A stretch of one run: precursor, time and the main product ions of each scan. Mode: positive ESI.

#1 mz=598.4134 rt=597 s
# mass/charge;INTENSITY
177.111;6
216.142;100
217.146;16
218.141;12
233.192;5
579.489;8
595.436;6
596.396;4
596.504;8

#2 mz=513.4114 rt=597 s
# mass/charge;INTENSITY
186.122;3
513.413;100

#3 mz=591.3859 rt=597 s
# mass/charge;INTENSITY
135.114;5
141.057;4
177.160;8
287.082;4
335.143;7
419.273;5
589.438;6
589.451;8
589.513;5
591.385;100

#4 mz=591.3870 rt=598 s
# mass/charge;INTENSITY
109.100;4
119.084;7
141.057;5
262.254;5
273.225;5
343.322;7
419.279;5
589.407;4
589.439;11
591.388;100

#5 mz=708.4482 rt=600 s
# mass/charge;INTENSITY
211.108;4
216.142;21
217.143;11
218.135;14
245.191;7
395.274;7
407.211;5
445.280;5
493.316;40
494.318;16
519.329;23
520.332;15
521.347;5
537.286;5
688.416;4
689.427;5
693.553;5
704.539;7
705.501;6
705.540;16
706.484;10
708.449;100

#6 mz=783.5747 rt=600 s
# mass/charge;INTENSITY
141.054;4
171.119;4
184.075;15
189.019;5
277.210;8
299.184;6
301.141;7
361.189;4
393.222;5
393.298;100
394.302;40
413.267;42
414.268;20
417.256;5
419.256;4
473.309;10
577.320;5
737.475;6
767.531;6
780.526;5
781.456;4
781.509;8

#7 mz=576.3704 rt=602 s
# mass/charge;INTENSITY
160.083;1
187.113;1
211.097;2
212.107;1
216.141;9
217.145;3
218.137;4
249.108;1
361.236;33
362.239;8
363.245;2
387.251;15
388.255;6
389.256;2
413.257;1
516.371;1
573.408;2
573.455;1
574.470;1
576.370;100

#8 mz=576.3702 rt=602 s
# mass/charge;INTENSITY
111.042;1
157.066;1
191.179;1
210.094;2
211.096;1
212.108;1
216.140;5
218.137;2
219.139;1
238.125;1
275.131;2
361.236;29
362.237;6
363.243;2
387.251;21
388.254;5
389.259;1
516.375;1
574.386;1
576.369;100

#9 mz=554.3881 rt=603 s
# mass/charge;INTENSITY
147.080;6
155.185;5
160.078;26
167.076;4
172.118;9
191.132;5
212.244;6
216.142;100
217.147;24
218.136;16
233.193;7
277.218;11
299.292;7
343.325;7
535.457;8
551.387;10
552.399;5
552.483;5
552.566;5
554.382;8

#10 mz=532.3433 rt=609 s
# mass/charge;INTENSITY
105.072;5
177.054;7
216.143;9
317.213;6
343.224;5
360.330;7
532.341;100

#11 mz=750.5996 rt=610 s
# mass/charge;INTENSITY
101.064;3
141.059;3
145.100;3
152.108;4
171.004;5
189.015;10
235.145;3
252.165;3
301.141;14
302.142;7
357.202;3
360.320;7
373.248;4
413.266;100
414.269;23
415.273;9
431.269;4
635.413;3
699.457;3
747.461;3
747.552;8
748.459;4

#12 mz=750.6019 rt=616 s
# mass/charge;INTENSITY
131.084;7
157.086;10
209.817;7
301.142;20
338.340;6
357.199;9
389.248;5
413.265;100
414.271;23
431.269;5
577.517;11
598.411;8
642.435;5
709.464;8
747.497;7

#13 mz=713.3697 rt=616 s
# mass/charge;INTENSITY
216.143;4
233.173;7
254.098;6
255.104;7
361.320;5
374.342;7
447.295;3
508.280;5
535.271;47
536.274;12
537.274;8
538.285;4
685.379;5
693.404;4
710.435;6
710.494;4
711.418;5
711.461;9
713.371;100

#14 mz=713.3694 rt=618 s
# mass/charge;INTENSITY
149.060;10
172.103;6
208.136;6
216.145;8
254.109;15
275.202;6
466.532;6
507.274;6
534.269;12
535.272;46
536.269;17
537.282;8
711.480;16
713.370;100

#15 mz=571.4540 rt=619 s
# mass/charge;INTENSITY
235.137;2
315.192;2
569.370;2
571.454;100

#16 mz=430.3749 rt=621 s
# mass/charge;INTENSITY
95.088;19
107.083;11
125.062;10
131.086;9
133.102;14
145.104;13
149.098;10
159.115;16
161.092;11
173.133;24
175.113;28
201.162;15
211.148;11
253.187;10
395.361;22
411.361;17
413.373;20
428.374;17
430.373;100

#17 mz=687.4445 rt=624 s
# mass/charge;INTENSITY
109.100;2
123.085;2
141.053;2
142.056;2
163.038;2
223.171;1
224.176;2
251.165;2
291.066;2
291.158;52
292.160;10
293.167;2
345.167;2
375.240;2
419.278;6
420.286;4
431.204;7
432.211;3
449.214;1
684.444;2
685.480;3
687.445;100

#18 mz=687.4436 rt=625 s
# mass/charge;INTENSITY
155.106;4
163.037;4
203.141;3
244.174;3
291.157;54
292.160;21
351.255;4
352.353;5
353.229;3
353.370;3
360.326;3
419.276;7
431.204;9
432.203;3
585.420;3
604.413;2
683.491;3
684.448;4
685.451;4
687.443;100

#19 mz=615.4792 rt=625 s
# mass/charge;INTENSITY
116.054;9
189.168;8
369.256;5
612.458;6
613.505;7
615.479;100

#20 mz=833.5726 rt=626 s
# mass/charge;INTENSITY
169.047;10
241.106;15
257.099;18
257.136;9
260.085;11
285.130;20
329.157;22
373.186;21
374.192;9
387.248;12
389.257;10
403.252;11
431.278;16
447.269;11
505.342;9
591.347;24
605.361;12
607.398;11
633.388;16
829.625;12
830.638;18
833.573;100

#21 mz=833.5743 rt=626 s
# mass/charge;INTENSITY
117.091;9
227.124;12
233.188;9
241.104;15
257.099;11
285.132;9
299.195;11
300.203;9
301.131;11
308.268;9
315.190;9
329.160;15
373.183;21
387.250;14
431.278;14
475.306;10
519.329;9
591.349;15
592.349;22
661.432;14
829.623;15
833.574;100

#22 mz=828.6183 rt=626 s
# mass/charge;INTENSITY
121.068;9
123.116;9
147.079;8
165.090;10
175.133;11
181.121;11
199.133;13
233.185;9
277.216;12
307.263;74
308.268;17
323.259;10
324.260;8
329.150;9
387.239;8
428.289;8
448.305;8
494.555;10
519.327;9
619.385;9
795.531;10
828.617;100

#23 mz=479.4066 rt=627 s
# mass/charge;INTENSITY
395.253;5
442.262;5
477.388;6
477.421;6
479.405;100

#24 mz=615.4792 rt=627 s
# mass/charge;INTENSITY
177.096;9
203.181;6
281.130;10
479.407;7
597.512;7
613.449;17
615.479;100

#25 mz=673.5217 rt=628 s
# mass/charge;INTENSITY
109.104;4
111.117;4
121.101;3
128.106;4
135.119;4
137.130;3
156.141;3
163.150;5
172.098;3
177.164;5
192.179;4
195.174;4
212.200;4
282.277;4
303.303;5
321.311;6
338.342;100
339.344;18
340.355;4
671.474;4
671.533;4
673.523;67

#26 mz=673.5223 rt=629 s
# mass/charge;INTENSITY
97.065;4
109.099;3
135.115;6
163.145;4
173.131;3
174.137;2
188.026;2
198.195;2
217.146;3
254.107;7
292.176;3
303.303;3
321.314;7
337.112;3
338.342;58
339.344;13
357.238;3
505.391;2
670.474;3
670.524;2
671.468;4
673.523;100

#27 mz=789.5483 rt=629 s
# mass/charge;INTENSITY
184.074;11
197.080;10
213.074;11
241.105;9
257.101;9
285.131;15
301.118;7
308.260;8
329.156;21
387.243;18
431.277;14
475.310;8
491.300;13
547.323;14
548.324;7
561.339;10
575.353;8
617.407;7
635.419;7
651.429;7
786.601;7
789.549;100

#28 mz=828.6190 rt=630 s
# mass/charge;INTENSITY
121.100;9
147.081;8
159.108;7
161.117;9
186.123;9
205.142;9
211.134;19
233.189;32
241.141;7
259.207;9
277.216;10
307.264;55
308.269;19
309.283;9
387.250;8
555.374;9
703.443;40
766.501;8
781.520;7
825.499;7
825.540;11
828.619;100

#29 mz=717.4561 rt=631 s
# mass/charge;INTENSITY
141.055;3
163.038;2
289.141;2
321.168;55
322.170;9
397.295;1
398.300;2
419.278;9
420.281;4
461.216;11
462.219;3
479.228;1
633.433;2
685.428;1
714.443;2
715.453;1
715.518;1
717.456;100

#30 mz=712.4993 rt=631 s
# mass/charge;INTENSITY
137.059;20
141.054;33
203.145;6
221.149;4
249.148;16
250.152;9
267.158;4
321.168;14
397.295;100
398.300;26
399.303;4
407.207;32
408.211;6
409.209;4
461.209;5
561.413;12
562.423;5
663.446;20
664.448;9
709.466;5
710.464;4
712.500;8

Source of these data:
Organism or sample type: Cyanobacteria
Mass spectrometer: maXis
Study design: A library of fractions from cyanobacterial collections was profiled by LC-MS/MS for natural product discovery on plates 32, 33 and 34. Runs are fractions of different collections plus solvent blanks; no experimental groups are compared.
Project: Cyanobacteria Plate 32 33 34
Accession: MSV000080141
